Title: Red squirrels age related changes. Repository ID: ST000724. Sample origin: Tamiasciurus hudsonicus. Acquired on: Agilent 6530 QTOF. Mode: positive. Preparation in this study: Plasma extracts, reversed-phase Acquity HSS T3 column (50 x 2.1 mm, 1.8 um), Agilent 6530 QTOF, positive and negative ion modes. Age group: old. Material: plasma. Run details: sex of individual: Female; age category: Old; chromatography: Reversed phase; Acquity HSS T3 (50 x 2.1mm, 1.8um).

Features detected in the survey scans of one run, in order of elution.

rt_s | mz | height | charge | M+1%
1660 | 946.694 | 6.1e3 | - | -
1660 | 759.564 | 3.9e3 | - | -
1661 | 929.720 | 1.3e4 | 1 | 59
1661 | 949.724 | 1.1e4 | 1 | 64
1663 | 908.774 | 7.9e3 | - | -
1663 | 167.011 | 7.2e3 | - | -
1664 | 879.738 | 3.7e3 | 1 | 67
1664 | 878.747 | 3.2e3 | - | -
1665 | 909.769 | 4.3e3 | - | -
1665 | 787.612 | 3.3e3 | - | -
1667 | 878.740 | 3.5e3 | - | -
1668 | 717.559 | 4.1e3 | - | -
1669 | 648.630 | 1.1e4 | 1 | 50
1669 | 672.581 | 8.7e3 | - | -
1669 | 630.620 | 6.1e3 | 1 | 52
1670 | 74.097 | 4.0e3 | - | -
1671 | 803.693 | 3.3e3 | 1 | 55
1671 | 685.555 | 3.6e3 | - | -
1671 | 823.678 | 3.5e3 | 1 | 72
1672 | 907.771 | 1.2e4 | - | -
1672 | 925.734 | 9.9e3 | - | -
1672 | 964.715 | 3.6e3 | - | -
1673 | 683.533 | 8.8e3 | 1 | 48
1674 | 926.750 | 8.0e3 | 1 | 67
1674 | 930.738 | 6.1e3 | - | -
1676 | 931.714 | 1.4e4 | 1 | 66
1676 | 929.729 | 9.6e3 | - | -
1676 | 899.742 | 8.4e3 | - | -
1677 | 896.733 | 3.5e3 | - | -
1678 | 427.328 | 1.0e4 | 2 | 52
1679 | 900.733 | 5.3e3 | - | -
1679 | 906.757 | 5.2e3 | - | -
1679 | 910.622 | 4.3e3 | 1 | 82
1680 | 920.745 | 1.6e4 | - | -
1680 | 948.716 | 3.7e3 | - | -
1682 | 817.931 | 1.2e4 | - | -
1682 | 895.975 | 4.6e3 | - | -
1682 | 966.007 | 4.3e3 | - | -
1683 | 925.995 | 8.3e3 | - | -
1683 | 951.008 | 5.9e3 | - | -
1683 | 182.986 | 5.2e3 | - | -
1683 | 932.990 | 5.2e3 | - | -
1683 | 946.980 | 3.2e3 | - | -
1683 | 155.012 | 3.2e3 | - | -
1683 | 159.992 | 5.6e3 | - | -
1683 | 619.683 | 4.6e3 | 1 | 45
1684 | 101.961 | 5.0e3 | - | -
1684 | 695.754 | 4.9e3 | 1 | 56
1685 | 875.960 | 2.2e4 | - | -
1685 | 876.982 | 1.4e4 | - | -
1685 | 823.904 | 3.5e3 | - | -
1685 | 673.761 | 3.3e3 | - | -
1685 | 921.008 | 1.9e4 | - | -
1685 | 927.038 | 6.8e3 | - | -
1685 | 895.991 | 4.6e3 | - | -
1685 | 963.988 | 4.4e3 | - | -
1685 | 885.018 | 3.3e3 | - | -
1686 | 142.995 | 4.5e3 | - | -
1686 | 74.087 | 4.1e3 | - | -
1686 | 138.976 | 3.6e3 | - | -
1686 | 883.012 | 2.2e4 | - | -
1686 | 877.992 | 6.1e3 | - | -
1686 | 733.769 | 4.8e3 | 1 | 50
1687 | 176.967 | 5.0e3 | - | -
1687 | 870.995 | 3.6e3 | - | -
1687 | 169.996 | 5.5e3 | - | -
1687 | 900.999 | 5.5e3 | - | -
1688 | 884.016 | 8.3e3 | - | -
1688 | 909.033 | 7.7e3 | - | -
1688 | 715.721 | 6.0e3 | - | -
1688 | 903.015 | 3.8e3 | - | -
1689 | 897.977 | 7.8e3 | - | -
1689 | 672.754 | 6.6e3 | - | -
1689 | 841.949 | 3.7e3 | - | -
1689 | 143.036 | 3.3e3 | - | -
1690 | 931.023 | 5.1e3 | - | -
1690 | 670.753 | 4.5e3 | - | -
1690 | 716.726 | 3.4e3 | - | -
1690 | 369.423 | 8.5e3 | 1 | 31
1690 | 901.991 | 6.4e3 | - | -
1690 | 880.959 | 4.2e3 | - | -
1691 | 923.016 | 3.9e3 | - | -
1691 | 173.975 | 6.2e3 | - | -
1692 | 902.754 | 3.7e3 | - | -
1693 | 671.751 | 1.4e4 | - | -
1693 | 669.733 | 6.9e3 | - | -
1693 | 138.972 | 3.4e3 | - | -
1693 | 910.029 | 3.4e3 | - | -
1693 | 646.779 | 4.3e3 | - | -
1693 | 893.978 | 3.8e3 | - | -
1694 | 874.702 | 5.3e3 | - | -
1694 | 923.725 | 3.3e3 | - | -
1695 | 900.006 | 9.7e3 | - | -
1695 | 954.031 | 3.8e3 | - | -
1695 | 899.030 | 1.2e4 | - | -
1695 | 927.989 | 6.9e3 | - | -
1695 | 927.048 | 6.8e3 | - | -
1695 | 167.022 | 6.6e3 | - | -
1695 | 879.988 | 4.4e3 | - | -
1695 | 894.987 | 3.5e3 | - | -
